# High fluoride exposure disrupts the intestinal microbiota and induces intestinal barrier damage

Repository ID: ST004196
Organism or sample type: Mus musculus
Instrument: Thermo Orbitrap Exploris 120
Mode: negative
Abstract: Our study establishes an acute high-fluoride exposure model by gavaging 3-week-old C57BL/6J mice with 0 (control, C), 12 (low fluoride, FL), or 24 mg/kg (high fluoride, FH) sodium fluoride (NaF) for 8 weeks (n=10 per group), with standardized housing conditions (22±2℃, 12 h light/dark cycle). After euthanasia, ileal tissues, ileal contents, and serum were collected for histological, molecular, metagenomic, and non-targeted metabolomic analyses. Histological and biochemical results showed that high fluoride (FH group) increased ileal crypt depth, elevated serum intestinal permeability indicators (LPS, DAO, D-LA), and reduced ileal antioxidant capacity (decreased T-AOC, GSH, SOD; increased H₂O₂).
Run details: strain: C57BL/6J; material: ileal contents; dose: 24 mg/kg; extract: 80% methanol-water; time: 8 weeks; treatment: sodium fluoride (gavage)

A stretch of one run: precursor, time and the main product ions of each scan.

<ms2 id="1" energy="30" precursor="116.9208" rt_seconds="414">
<mz>99.9257</mz>
<i>100.0</i>
</ms2>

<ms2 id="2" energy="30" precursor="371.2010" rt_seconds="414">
<mz>100.9334 323.3326 324.3349 325.3383</mz>
<i>4.3 7.7 100.0 18.8</i>
</ms2>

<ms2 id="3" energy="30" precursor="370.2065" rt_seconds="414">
<mz>323.3311 324.3346</mz>
<i>100.0 32.0</i>
</ms2>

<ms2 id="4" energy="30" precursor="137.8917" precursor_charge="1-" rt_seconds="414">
<mz>136.8915 137.8914 138.0195</mz>
<i>5.0 100.0 0.7</i>
</ms2>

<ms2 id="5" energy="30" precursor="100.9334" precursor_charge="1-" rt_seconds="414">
<mz>99.9257 100.9334</mz>
<i>1.0 100.0</i>
</ms2>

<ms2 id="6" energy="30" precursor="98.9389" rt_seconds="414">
<mz>97.9311 98.9389</mz>
<i>1.0 100.0</i>
</ms2>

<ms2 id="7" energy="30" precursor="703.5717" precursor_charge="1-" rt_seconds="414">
<mz>369.3364 370.3397</mz>
<i>100.0 5.5</i>
</ms2>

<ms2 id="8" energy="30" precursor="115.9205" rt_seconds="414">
<mz>99.9256 115.9204</mz>
<i>2.3 100.0</i>
</ms2>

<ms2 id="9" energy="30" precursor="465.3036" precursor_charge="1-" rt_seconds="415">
<mz>96.9599 465.3027</mz>
<i>7.5 100.0</i>
</ms2>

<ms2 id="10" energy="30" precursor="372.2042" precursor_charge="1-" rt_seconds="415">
<mz>116.1090 325.3386</mz>
<i>23.6 100.0</i>
</ms2>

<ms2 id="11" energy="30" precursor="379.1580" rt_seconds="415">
<mz>275.1500 333.2280</mz>
<i>9.1 100.0</i>
</ms2>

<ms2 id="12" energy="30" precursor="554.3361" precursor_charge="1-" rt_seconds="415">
<mz>61.9883 120.9373 245.0416 254.2485 255.2321 267.2328 280.2639 296.2591 298.2750 310.2749 327.2326 494.3594 518.4956</mz>
<i>100.0 3.1 3.3 3.0 9.4 12.6 3.6 3.8 17.8 12.5 7.5 31.5 3.7</i>
</ms2>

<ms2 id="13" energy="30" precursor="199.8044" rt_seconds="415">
<mz>69.0129 99.9260 162.8389 164.8359 199.8048</mz>
<i>2.5 12.4 50.8 46.4 100.0</i>
</ms2>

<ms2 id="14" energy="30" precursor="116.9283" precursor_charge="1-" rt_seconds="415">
<mz>99.9256 116.9286</mz>
<i>1.6 100.0</i>
</ms2>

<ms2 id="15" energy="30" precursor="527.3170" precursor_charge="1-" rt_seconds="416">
<mz>100.9332 433.2621 434.2640</mz>
<i>4.5 100.0 4.4</i>
</ms2>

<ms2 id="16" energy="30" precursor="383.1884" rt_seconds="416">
<mz>84.9325 84.9385 99.9256 100.9334 116.9283 277.1504 278.1497 279.1507 321.1876 335.2286 336.2286 337.2273 337.3457 339.1987 365.1808 383.1883</mz>
<i>1.1 7.7 3.9 7.9 35.0 1.2 1.3 1.1 3.9 2.5 11.0 12.4 1.7 13.7 3.3 100.0</i>
</ms2>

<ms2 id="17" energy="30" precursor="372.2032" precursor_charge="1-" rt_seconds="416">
<mz>100.1198 123.9039 260.0234 302.8759 319.1855 323.3293 324.3320 325.3375 326.3405</mz>
<i>11.7 11.9 14.2 11.5 10.8 15.9 14.1 100.0 25.9</i>
</ms2>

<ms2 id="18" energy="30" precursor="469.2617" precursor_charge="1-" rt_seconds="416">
<mz>100.9334</mz>
<i>100.0</i>
</ms2>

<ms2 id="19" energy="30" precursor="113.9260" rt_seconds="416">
<mz>44.9981 46.0015 97.9312 113.9260</mz>
<i>0.9 0.6 3.2 100.0</i>
</ms2>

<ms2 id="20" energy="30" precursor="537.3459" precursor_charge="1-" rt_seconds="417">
<mz>100.9334 144.9229 237.2224 280.2638 281.2669 433.2621 434.2645</mz>
<i>11.2 10.3 5.7 11.7 3.1 100.0 5.4</i>
</ms2>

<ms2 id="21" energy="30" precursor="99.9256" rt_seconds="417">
<mz>83.9310 99.9256</mz>
<i>2.7 100.0</i>
</ms2>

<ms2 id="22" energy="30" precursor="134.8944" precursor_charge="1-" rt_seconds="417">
<mz>117.9177 134.8944</mz>
<i>0.6 100.0</i>
</ms2>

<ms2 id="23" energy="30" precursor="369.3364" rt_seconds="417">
<mz>323.3310 369.3359</mz>
<i>11.3 100.0</i>
</ms2>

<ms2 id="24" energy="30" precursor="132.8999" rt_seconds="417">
<mz>100.9334 115.9204 116.9205 132.9002</mz>
<i>22.8 100.0 3.8 21.1</i>
</ms2>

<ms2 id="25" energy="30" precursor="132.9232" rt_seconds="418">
<mz>100.9334 115.9204 132.9231</mz>
<i>22.0 100.0 44.1</i>
</ms2>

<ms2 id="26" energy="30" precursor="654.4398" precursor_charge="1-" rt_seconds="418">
<mz>116.9283 117.9285 237.2214 283.2425 294.2444 352.2650 355.3225 398.3625 608.5547 609.5596</mz>
<i>100.0 21.1 3.9 4.7 3.5 3.3 3.9 4.1 3.8 4.0</i>
</ms2>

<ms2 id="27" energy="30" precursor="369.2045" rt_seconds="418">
<mz>323.3312</mz>
<i>100.0</i>
</ms2>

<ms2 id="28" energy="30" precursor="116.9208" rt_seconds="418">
<mz>99.9256</mz>
<i>100.0</i>
</ms2>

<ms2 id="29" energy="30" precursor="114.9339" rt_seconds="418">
<mz>44.9981 71.0137 97.9313 99.9257 114.9339</mz>
<i>0.6 0.8 1.7 19.4 100.0</i>
</ms2>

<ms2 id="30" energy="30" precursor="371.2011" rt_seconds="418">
<mz>323.3310 324.3350 325.3394</mz>
<i>9.5 100.0 16.8</i>
</ms2>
